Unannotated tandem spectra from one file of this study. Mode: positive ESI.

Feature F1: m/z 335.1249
[64.9773 <36>; 87.9793 <73>; 90.9732 <249>; 91.0541 <292>; 91.0954 <12>; 144.9959 <270>; 145.0385 <16>; 176.9599 <135>; 181.0996 <165>; 335.1247 <999>]

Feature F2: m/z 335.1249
[64.9769 <124>; 113.0939 <113>; 133.1032 <51>; 140.9105 <53>; 188.9144 <171>; 215.2549 <208>; 216.8821 <41>; 226.8921 <83>; 228.8762 <181>; 228.9077 <98>; 247.1681 <30>; 258.9843 <42>; 261.0313 <61>; 305.0361 <71>; 335.1237 <999>]

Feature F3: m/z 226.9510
[41.0379 <64>; 57.0673 <76>; 73.0411 <169>; 90.9767 <999>; 126.9666 <68>; 167.0170 <96>]

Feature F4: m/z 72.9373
[41.0400 <48>; 42.0346 <91>; 43.0192 <82>; 44.0131 <184>; 44.0499 <389>; 45.0346 <448>; 46.0652 <139>; 55.9347 <807>; 57.0566 <140>; 72.9370 <999>]

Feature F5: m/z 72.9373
[41.0387 <147>; 41.1892 <20>; 44.0498 <167>; 44.9975 <81>; 45.0334 <255>; 45.0516 <76>; 55.9344 <257>; 72.9370 <999>]

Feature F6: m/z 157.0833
[41.0394 <594>; 41.0619 <44>; 42.0351 <373>; 52.9479 <999>; 56.9634 <89>; 83.9285 <270>; 94.9424 <143>; 96.9387 <716>; 100.9332 <120>; 124.9395 <57>; 129.0411 <157>]

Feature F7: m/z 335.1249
[90.9780 <168>; 129.0898 <55>; 228.9049 <165>; 239.1425 <92>; 247.2009 <189>; 258.9916 <118>; 259.0232 <24>; 273.2199 <123>; 303.1787 <113>; 303.2282 <147>; 335.1284 <999>]

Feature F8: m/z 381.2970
[74.0963 <133>; 119.0796 <286>; 119.1279 <11>; 165.0875 <44>; 199.0337 <62>; 211.0803 <121>; 237.1864 <86>; 247.2390 <33>; 312.9810 <14>; 319.0783 <50>; 349.1503 <108>; 349.2142 <48>; 363.2057 <90>; 381.2934 <999>]

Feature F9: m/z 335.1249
[90.9749 <29>; 135.1145 <171>; 151.1450 <75>; 188.9183 <27>; 196.0110 <16>; 228.9053 <34>; 256.8734 <8>; 258.9948 <61>; 305.0351 <142>; 335.1219 <999>]

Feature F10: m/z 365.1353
[85.0629 <40>; 105.0323 <28>; 146.9756 <30>; 164.0797 <125>; 164.1074 <12>; 197.0239 <89>; 197.0656 <6>; 203.0511 <118>; 226.9079 <48>; 245.1525 <58>; 262.2087 <78>; 320.0727 <125>; 333.1890 <107>; 333.2333 <8>; 346.0658 <117>; 363.1219 <16>; 365.1342 <999>]

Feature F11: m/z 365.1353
[64.9772 <60>; 90.9760 <214>; 92.9789 <148>; 109.0667 <64>; 145.0254 <89>; 158.9674 <114>; 159.0046 <8>; 170.8327 <76>; 185.0405 <236>; 203.0498 <91>; 230.8177 <57>; 233.2263 <18>; 271.1121 <160>; 285.1751 <88>; 307.2732 <43>; 321.2742 <106>; 361.4178 <11>; 365.1352 <999>]

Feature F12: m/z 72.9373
[41.0388 <320>; 42.0329 <54>; 44.0496 <144>; 45.0340 <597>; 53.6084 <45>; 55.9343 <699>; 72.9371 <999>]

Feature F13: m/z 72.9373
[41.0381 <173>; 42.0328 <40>; 43.0174 <131>; 44.0499 <65>; 45.0158 <84>; 45.0336 <288>; 45.0543 <99>; 46.0659 <117>; 55.9343 <542>; 72.9366 <999>]

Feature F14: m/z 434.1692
[85.1011 <36>; 86.1042 <40>; 163.0586 <175>; 237.0783 <999>; 238.0779 <184>; 281.0512 <40>]

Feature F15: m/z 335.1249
[71.0851 <72>; 90.9760 <228>; 91.0528 <64>; 119.0302 <129>; 181.1556 <299>; 247.1293 <40>; 289.1393 <340>; 335.1215 <999>]

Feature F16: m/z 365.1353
[46.0638 <25>; 64.9766 <15>; 123.0398 <105>; 126.0507 <65>; 209.0772 <28>; 235.9376 <15>; 243.8940 <40>; 262.2184 <43>; 263.2141 <16>; 274.7991 <44>; 297.1815 <57>; 301.2809 <87>; 307.2719 <70>; 308.1598 <24>; 319.2580 <43>; 333.0958 <62>; 333.1504 <79>; 365.1358 <999>]

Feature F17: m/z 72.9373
[41.0388 <253>; 42.0336 <290>; 43.0011 <77>; 43.0171 <58>; 43.0541 <58>; 44.0502 <584>; 44.0750 <20>; 45.0335 <501>; 55.9346 <665>; 72.9375 <999>]

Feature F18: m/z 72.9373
[41.0402 <74>; 43.0189 <172>; 44.0126 <32>; 44.0503 <650>; 45.0344 <999>; 45.0505 <157>; 46.0662 <57>; 55.9347 <868>; 56.0484 <46>; 57.0568 <183>; 72.9373 <950>]

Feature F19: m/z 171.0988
[52.9468 <736>; 52.9752 <38>; 68.9361 <484>; 70.9411 <561>; 70.9680 <31>; 72.0800 <82>; 88.9776 <637>; 94.9744 <999>; 95.0168 <30>; 97.9352 <347>; 126.9719 <246>]

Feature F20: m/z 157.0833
[42.0336 <530>; 50.9531 <121>; 52.9469 <709>; 53.9478 <124>; 67.9344 <218>; 67.9511 <219>; 81.9491 <371>; 81.9767 <30>; 83.9267 <232>; 84.9358 <211>; 96.9361 <999>; 97.9379 <292>; 139.0709 <60>]

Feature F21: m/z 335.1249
[83.0859 <285>; 83.1167 <25>; 90.9753 <37>; 91.0519 <226>; 170.9883 <140>; 192.9185 <82>; 212.0067 <131>; 231.0920 <131>; 243.2579 <43>; 267.1232 <65>; 277.1693 <110>; 289.0042 <48>; 335.1248 <999>]

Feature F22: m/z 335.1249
[64.9773 <178>; 105.0320 <171>; 105.0694 <6>; 110.1062 <135>; 137.0893 <56>; 229.1944 <67>; 279.0638 <142>; 290.1112 <62>; 290.1396 <38>; 303.1482 <13>; 303.2371 <129>; 335.1217 <999>]

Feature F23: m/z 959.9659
[226.9451 <427>; 370.1140 <206>; 561.9593 <170>; 641.0760 <22>; 686.8055 <48>; 739.7005 <322>; 739.7945 <16>; 824.9984 <94>; 830.8642 <100>; 859.5253 <34>; 926.5803 <336>; 926.6641 <38>; 942.9693 <139>; 959.9661 <999>]

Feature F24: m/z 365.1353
[46.0645 <95>; 203.0496 <168>; 203.0938 <12>; 225.0469 <105>; 229.8972 <100>; 229.9305 <9>; 229.9772 <6>; 254.8647 <74>; 278.2358 <99>; 289.0444 <36>; 308.0303 <11>; 318.7855 <87>; 318.8215 <15>; 323.1048 <125>; 365.1383 <999>]

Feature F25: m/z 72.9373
[41.0387 <93>; 42.0337 <91>; 43.0170 <33>; 44.0501 <125>; 44.9967 <39>; 45.0334 <422>; 55.9347 <563>; 70.2333 <38>; 72.9370 <999>]

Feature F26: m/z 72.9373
[41.0384 <191>; 42.0344 <161>; 44.0145 <131>; 44.0494 <176>; 45.0341 <669>; 55.9344 <999>; 58.0633 <48>; 71.0694 <161>; 72.9371 <899>]

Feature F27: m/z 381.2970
[73.0401 <489>; 83.0825 <186>; 110.0001 <390>; 233.1462 <210>; 233.1893 <27>; 278.8142 <75>; 323.1904 <210>; 338.2438 <131>; 349.2106 <350>; 381.2951 <999>]

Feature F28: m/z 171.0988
[53.9490 <848>; 57.0691 <307>; 94.9635 <429>; 97.9370 <999>; 97.9646 <60>]

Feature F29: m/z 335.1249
[46.0640 <159>; 89.0569 <248>; 90.9777 <161>; 91.0493 <109>; 183.9097 <36>; 227.8963 <172>; 233.0902 <49>; 243.0992 <70>; 247.0527 <179>; 256.8657 <241>; 256.9178 <20>; 258.8249 <87>; 303.1450 <160>; 303.2170 <37>; 308.0540 <166>; 335.1205 <999>]

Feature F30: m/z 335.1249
[90.9753 <243>; 176.1184 <156>; 284.8916 <110>; 285.1035 <207>; 317.2117 <244>; 335.1273 <999>]

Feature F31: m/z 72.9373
[41.0389 <91>; 42.0340 <393>; 43.0183 <299>; 43.0543 <99>; 44.0497 <843>; 45.0344 <693>; 45.0538 <140>; 55.9352 <320>; 56.0491 <31>; 57.0555 <42>; 58.0600 <117>; 72.9365 <999>]

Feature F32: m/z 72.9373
[41.0388 <403>; 42.0328 <34>; 44.0496 <999>; 45.0327 <77>; 55.9347 <651>; 57.0563 <63>; 72.9369 <739>]

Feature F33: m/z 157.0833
[43.0542 <208>; 52.9481 <999>; 78.9472 <49>; 83.9288 <377>; 84.9395 <80>; 94.9404 <105>; 96.9372 <269>; 97.9446 <30>; 100.9683 <106>; 101.0688 <150>; 101.1047 <83>; 114.9449 <127>; 130.0617 <40>]

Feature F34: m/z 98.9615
[55.9349 <101>; 58.0642 <131>; 70.9414 <45>; 80.9733 <999>]

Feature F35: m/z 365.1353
[90.9750 <66>; 107.0861 <52>; 126.0504 <34>; 151.0465 <57>; 185.0418 <16>; 202.2471 <8>; 223.0902 <18>; 243.0972 <69>; 253.0378 <66>; 261.0479 <17>; 262.2139 <140>; 287.1808 <38>; 288.2831 <38>; 321.2794 <16>; 333.2318 <30>; 344.0660 <14>; 345.0544 <88>; 365.1334 <999>]

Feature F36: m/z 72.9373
[43.0182 <997>; 43.0366 <213>; 43.0537 <136>; 44.0135 <78>; 44.0498 <494>; 44.0723 <43>; 45.0343 <853>; 45.0515 <891>; 55.9344 <811>; 58.0215 <125>; 71.0716 <304>; 72.9371 <999>]

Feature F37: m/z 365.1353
[43.0539 <77>; 64.9775 <24>; 123.0803 <102>; 123.1114 <11>; 226.9455 <36>; 243.0955 <50>; 243.8620 <47>; 275.8045 <34>; 300.9059 <12>; 309.3074 <5>; 309.3492 <14>; 332.9158 <55>; 333.0125 <87>; 333.2899 <5>; 365.1340 <999>]

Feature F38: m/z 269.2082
[73.0285 <553>; 73.0382 <999>; 94.9764 <500>; 95.0869 <486>; 95.1110 <31>; 151.1459 <255>; 172.1667 <101>; 176.8735 <233>; 187.1867 <759>; 195.1755 <286>; 209.1143 <208>; 224.1396 <119>; 225.0054 <198>; 238.0039 <119>; 269.2075 <849>]

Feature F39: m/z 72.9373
[41.0398 <29>; 43.0171 <472>; 44.0500 <392>; 44.5403 <34>; 44.9969 <140>; 45.0152 <66>; 45.0340 <259>; 55.1461 <60>; 55.9343 <827>; 56.0497 <128>; 56.4600 <31>; 72.9371 <999>]

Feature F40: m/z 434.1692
[45.0337 <46>; 46.0645 <33>; 57.0705 <70>; 64.9767 <130>; 100.1095 <48>; 163.0601 <251>; 207.0652 <38>; 237.0786 <999>; 238.0819 <117>; 275.1591 <34>; 311.0893 <40>]

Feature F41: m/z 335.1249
[95.0841 <51>; 158.9647 <46>; 173.0478 <72>; 215.8363 <70>; 243.1003 <24>; 245.0064 <106>; 247.1703 <70>; 258.9897 <68>; 275.1929 <165>; 289.1702 <113>; 299.2564 <172>; 299.2942 <23>; 335.1248 <999>]

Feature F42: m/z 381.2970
[73.0389 <725>; 90.9765 <556>; 138.9454 <660>; 138.9965 <34>; 199.9982 <73>; 205.0627 <611>; 214.8920 <241>; 287.0078 <197>; 287.0438 <181>; 287.2019 <297>; 335.2593 <232>; 336.1483 <71>; 349.0444 <330>; 349.0903 <165>; 349.1221 <25>; 381.2991 <999>]

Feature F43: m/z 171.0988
[43.0557 <94>; 52.9467 <319>; 55.0190 <999>; 55.0555 <425>; 78.0338 <686>; 81.0686 <279>; 96.9384 <443>; 97.9338 <220>; 143.8587 <698>]

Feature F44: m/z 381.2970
[90.9759 <225>; 107.9702 <45>; 115.9577 <356>; 143.0771 <104>; 184.8983 <180>; 235.9075 <55>; 311.8192 <38>; 313.1850 <195>; 349.2266 <147>; 363.2254 <147>; 381.2924 <999>]

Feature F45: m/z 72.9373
[41.0389 <279>; 43.0527 <63>; 44.0497 <622>; 45.0331 <463>; 45.1712 <71>; 55.9345 <999>; 72.9365 <656>]

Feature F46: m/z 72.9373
[41.0385 <147>; 42.0334 <245>; 43.0375 <52>; 44.0494 <46>; 45.0342 <676>; 45.0592 <29>; 45.4905 <60>; 46.0625 <66>; 55.9341 <338>; 56.0523 <42>; 58.0418 <107>; 58.0586 <72>; 72.9372 <999>]

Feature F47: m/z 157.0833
[52.9478 <522>; 55.0527 <90>; 67.9340 <91>; 69.0709 <432>; 96.9363 <999>; 100.9541 <42>; 113.0708 <288>; 124.9512 <90>]

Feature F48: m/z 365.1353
[64.9749 <84>; 75.9117 <13>; 89.0379 <36>; 91.1020 <22>; 105.0304 <116>; 130.9017 <12>; 137.1301 <81>; 150.0249 <225>; 203.0452 <52>; 229.0057 <79>; 229.1831 <9>; 243.0965 <81>; 265.0751 <104>; 330.2476 <53>; 333.1663 <43>; 337.2049 <28>; 365.1372 <999>]

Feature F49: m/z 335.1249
[46.0640 <43>; 175.1453 <70>; 219.1673 <113>; 221.1133 <63>; 228.9089 <132>; 290.9619 <45>; 303.1540 <35>; 305.0281 <20>; 307.0419 <34>; 317.2096 <55>; 335.1218 <999>]

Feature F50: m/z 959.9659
[130.1603 <438>; 226.9546 <35>; 362.9263 <143>; 556.2657 <75>; 611.8539 <39>; 657.6718 <133>; 661.4729 <236>; 687.8081 <203>; 807.8275 <167>; 832.9976 <47>; 891.7853 <104>; 926.9912 <138>; 936.7709 <90>; 943.0528 <122>; 959.9615 <999>]

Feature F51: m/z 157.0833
[52.9473 <55>; 65.9439 <226>; 67.0559 <131>; 79.0529 <222>; 83.9281 <215>; 93.9734 <382>; 96.9370 <999>; 97.9444 <155>; 101.0352 <194>]

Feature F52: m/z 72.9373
[42.0326 <35>; 43.0186 <93>; 44.0497 <999>; 44.9791 <53>; 45.0341 <443>; 55.9345 <386>; 72.9364 <701>]

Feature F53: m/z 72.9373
[41.0389 <186>; 42.0335 <74>; 44.0499 <999>; 45.0342 <540>; 55.9349 <868>; 56.0492 <31>; 57.0328 <49>; 57.0579 <46>; 70.0646 <47>; 72.9371 <432>]

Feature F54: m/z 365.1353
[82.9445 <208>; 90.9740 <115>; 203.0516 <179>; 235.0937 <33>; 251.9754 <71>; 262.2152 <102>; 275.7980 <15>; 307.2737 <49>; 319.7808 <85>; 347.1830 <138>; 365.1356 <999>]

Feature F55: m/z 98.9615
[57.9419 <240>; 70.9409 <338>; 80.9737 <999>]

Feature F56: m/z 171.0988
[53.9492 <365>; 55.9355 <999>; 55.9646 <39>; 69.0678 <616>; 73.0087 <958>; 73.0398 <87>; 96.9388 <826>; 96.9590 <99>; 97.9395 <797>; 128.0702 <679>]

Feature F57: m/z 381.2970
[69.0675 <335>; 73.0397 <561>; 90.9783 <715>; 145.0980 <422>; 158.9662 <309>; 191.0710 <325>; 200.9488 <242>; 241.1369 <178>; 260.8903 <100>; 263.1023 <147>; 267.2308 <285>; 282.2746 <69>; 291.1533 <106>; 308.9092 <109>; 337.3005 <90>; 348.2915 <208>; 349.2623 <69>; 381.3001 <999>]

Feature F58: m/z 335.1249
[47.0615 <241>; 73.0448 <66>; 90.9760 <156>; 149.0235 <135>; 166.1626 <173>; 166.1915 <29>; 212.8682 <97>; 258.9915 <417>; 259.0343 <35>; 259.0678 <20>; 260.8564 <44>; 273.7966 <87>; 335.1246 <999>]

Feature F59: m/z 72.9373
[41.0383 <73>; 42.0339 <111>; 44.0126 <68>; 44.0503 <805>; 45.0340 <208>; 45.0527 <166>; 55.0540 <45>; 55.9348 <999>; 57.0329 <97>; 57.0559 <114>; 72.9373 <505>]

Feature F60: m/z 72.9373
[41.0384 <66>; 43.0192 <73>; 44.0501 <177>; 45.0343 <242>; 45.1821 <30>; 55.9345 <198>; 72.9367 <999>]

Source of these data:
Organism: Homo sapiens
Instrument: 6545 Q-TOF LC/MS
Dataset: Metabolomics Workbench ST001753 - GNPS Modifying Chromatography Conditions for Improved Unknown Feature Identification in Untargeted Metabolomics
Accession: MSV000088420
